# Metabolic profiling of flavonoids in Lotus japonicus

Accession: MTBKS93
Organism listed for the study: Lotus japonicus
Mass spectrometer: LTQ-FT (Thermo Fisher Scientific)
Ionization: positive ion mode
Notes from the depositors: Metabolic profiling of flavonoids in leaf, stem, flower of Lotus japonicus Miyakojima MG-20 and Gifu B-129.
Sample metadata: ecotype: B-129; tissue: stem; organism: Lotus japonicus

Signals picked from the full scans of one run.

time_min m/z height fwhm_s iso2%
5.94 1232.368 9.8e3 10 26
5.97 476.197 1.5e4 4 -
5.97 705.185 1.4e4 9 -
5.97 462.182 8.5e3 5 -
6.03 908.264 1.2e4 9 -
6.05 504.156 1.1e4 8 -
6.05 506.171 8.5e3 10 -
6.05 606.187 8.2e3 9 -
6.06 396.259 1.4e4 9 -
6.08 1070.316 1.3e4 9 15
6.08 1179.414 9.4e3 6 -
6.10 505.187 1.5e4 7 -
6.12 395.095 2.2e4 14 -
6.12 455.109 1.9e4 4 -
6.12 1032.360 1.1e4 14 -
6.13 282.107 2.6e4 7 -
6.13 252.096 8.2e3 12 -
6.15 389.165 2.7e4 11 -
6.15 726.266 2.3e4 6 -
6.15 282.106 1.9e4 6 -
6.15 245.088 1.9e4 8 -
6.15 245.089 1.4e4 9 -
6.15 871.268 1.3e4 7 -
6.15 227.558 1.2e4 8 -
6.15 262.128 1.1e4 7 -
6.15 976.334 1.1e4 7 -
6.17 855.294 8.2e3 6 -
6.18 289.091 1.6e4 3 -
6.18 958.324 1.6e4 7 -
6.18 617.169 1.5e4 8 -
6.18 472.159 1.2e4 7 -
6.18 520.223 1.2e4 7 -
6.20 434.187 2.4e4 10 -
6.22 849.226 2.8e4 9 -
6.22 417.160 2.5e4 9 -
6.22 990.349 1.5e4 7 -
6.22 1011.279 1.2e4 8 -
6.22 324.610 1.1e4 9 -
6.23 671.200 3.4e4 9 -
6.23 828.297 3.1e4 9 11
6.23 870.308 2.6e4 9 -
6.23 520.187 1.6e4 8 -
6.23 289.092 1.6e4 9 -
6.23 219.026 8.7e3 8 -
6.25 363.069 3.1e4 10 -
6.25 833.252 1.5e4 8 -
6.25 358.135 1.4e4 9 -
6.25 538.198 8.4e3 8 -
6.26 684.255 2.9e4 13 9
6.26 867.237 1.5e4 14 -
6.26 347.095 8.5e3 9 -
6.28 487.165 1.3e4 12 -
6.28 846.307 1.1e4 9 -
6.28 308.000 9.8e3 5 -
6.30 527.158 3.7e4 13 -
6.30 358.134 3.1e4 7 9
6.30 689.211 2.4e4 12 -
6.30 851.263 9.1e3 13 -
6.31 360.146 1.4e4 11 -
6.31 328.124 1.2e4 9 -
6.31 875.269 8.8e3 7 -
6.33 707.221 3.6e4 9 -
6.33 702.266 2.0e4 8 -
6.33 723.195 1.8e4 8 -
6.33 704.212 1.7e4 6 -
6.33 519.178 1.4e4 9 -
6.33 505.176 1.2e4 8 -
6.33 712.199 9.3e3 6 -
6.33 533.155 8.6e3 8 -
6.33 476.197 8.5e3 5 -
6.38 309.997 1.1e4 6 -
6.39 376.038 1.5e4 20 -
6.39 721.237 9.6e3 8 -
6.41 629.132 3.5e4 9 -
6.41 608.203 3.5e4 9 -
6.41 395.095 2.2e4 9 -
6.41 374.165 1.6e4 7 -
6.41 613.158 1.3e4 10 -
6.41 379.121 1.1e4 8 -
6.41 811.918 8.6e3 32 -
6.43 1123.676 2.5e4 16 24
6.43 378.035 1.7e4 16 -
6.43 1139.650 1.6e4 18 -
6.43 307.042 1.4e4 5 -
6.43 308.000 1.3e4 10 -
6.43 235.180 1.0e4 8 -
6.44 818.981 2.2e4 6 34
6.44 1043.376 2.0e4 9 -
6.44 812.990 1.7e4 6 -
6.46 1102.697 1.5e4 26 -
6.46 291.068 8.9e3 8 -
6.48 427.095 1.7e4 7 -
6.48 307.042 1.5e4 3 -
6.48 798.299 1.5e4 6 -
6.48 537.166 1.5e4 7 -
6.48 1392.512 1.5e4 7 -
6.48 1211.416 9.0e3 9 -
6.49 1227.389 1.6e4 8 24
6.51 1430.468 8.7e3 4 -
6.53 706.240 1.9e4 5 -
6.53 364.269 1.3e4 10 -
6.53 671.140 9.5e3 4 -
6.53 764.212 8.8e3 4 -
6.54 723.195 2.0e4 6 -
6.54 991.265 1.7e4 4 -
6.54 708.225 1.6e4 5 -
6.56 704.213 2.2e4 5 -
6.56 459.182 2.1e4 4 15
6.56 533.155 1.3e4 4 -
6.56 476.197 9.9e3 6 -
6.56 712.199 8.9e3 4 -
6.56 739.159 8.9e3 5 -
6.58 800.303 1.3e4 5 -
6.60 363.067 1.1e4 10 -
6.61 782.292 2.6e4 9 -
6.61 764.282 1.2e4 8 -
6.61 490.177 9.3e3 10 -
6.63 849.227 1.5e4 10 -
6.65 416.176 1.1e4 10 -
6.66 363.069 3.5e4 7 10
6.66 347.095 1.8e4 9 -
6.66 833.253 1.6e4 11 -
6.66 973.323 1.6e4 7 -
6.66 571.234 1.1e4 8 -
6.66 1152.403 9.5e3 8 -
6.66 383.077 8.8e3 17 -
6.66 324.610 8.5e3 9 -
6.68 811.271 3.3e4 8 9
6.68 667.228 2.3e4 10 -
6.68 446.187 1.0e4 8 -
6.68 289.092 1.0e4 9 -
6.68 343.123 9.5e3 7 -
6.70 503.208 3.5e4 7 -
6.70 990.350 1.6e4 10 -
6.70 342.134 9.6e3 9 -
6.71 828.297 3.1e4 14 -
6.71 505.176 1.4e4 9 -
6.71 665.261 9.3e3 7 -
6.71 1188.423 8.3e3 12 -
6.73 360.146 2.6e4 15 -
6.73 846.308 2.4e4 13 -
6.73 851.263 2.1e4 12 -
6.73 1008.360 1.6e4 12 -
6.73 867.237 1.5e4 13 -
6.73 609.223 1.3e4 6 -
6.73 1013.315 8.8e3 12 -
6.73 1170.413 8.7e3 13 -
6.73 261.102 8.7e3 5 -
6.75 1026.370 1.7e4 10 -
6.75 1031.326 9.7e3 5 -
6.76 490.213 1.7e4 7 -
6.76 648.234 1.0e4 6 -
6.76 486.182 8.3e3 6 -
6.78 702.266 2.0e4 13 -
6.78 252.096 1.8e4 11 -
6.78 723.195 1.4e4 14 -
6.78 547.234 1.1e4 7 -
6.78 746.328 9.2e3 10 -
6.80 712.199 1.9e4 7 -
6.80 875.271 1.4e4 8 -
6.80 883.257 8.7e3 7 -
6.80 1046.328 8.5e3 5 -
6.81 533.155 2.5e4 10 -
6.81 252.096 2.1e4 9 -
6.81 716.196 9.1e3 7 -
6.81 738.151 8.8e3 9 -
6.85 428.036 9.5e3 9 -
6.87 658.189 1.4e4 7 -
6.87 997.221 1.1e4 8 46
6.87 365.101 1.1e4 9 -
6.87 770.152 9.7e3 7 -
6.87 973.254 8.6e3 8 -
6.88 816.984 3.2e4 22 -
6.88 989.226 1.8e4 8 -
6.88 308.000 1.0e4 17 -
6.90 812.990 1.3e4 20 -
6.90 309.997 1.1e4 19 -
6.90 815.990 1.0e4 18 -
6.90 577.106 9.3e3 9 -
6.92 818.981 1.5e4 23 43
6.93 593.216 1.2e4 8 -
6.95 335.064 1.5e4 7 -
6.95 609.190 1.2e4 7 -
6.95 235.180 1.0e4 10 -
6.95 513.692 8.6e3 8 -
6.97 1049.362 1.5e4 9 -
6.97 881.323 1.4e4 11 -
6.97 1139.650 1.2e4 21 -
6.98 1065.337 1.2e4 9 -
7.00 235.180 8.9e3 14 -
7.02 1043.376 1.4e4 14 -
7.02 817.988 9.8e3 18 -
7.04 814.987 2.8e4 22 -
7.06 308.000 1.0e4 8 -
7.07 495.132 1.8e4 8 -
7.07 511.106 1.7e4 7 -
7.07 309.997 1.0e4 8 -
7.07 489.053 8.9e3 5 -
7.09 490.176 2.9e4 8 -
7.10 629.132 2.3e4 6 -
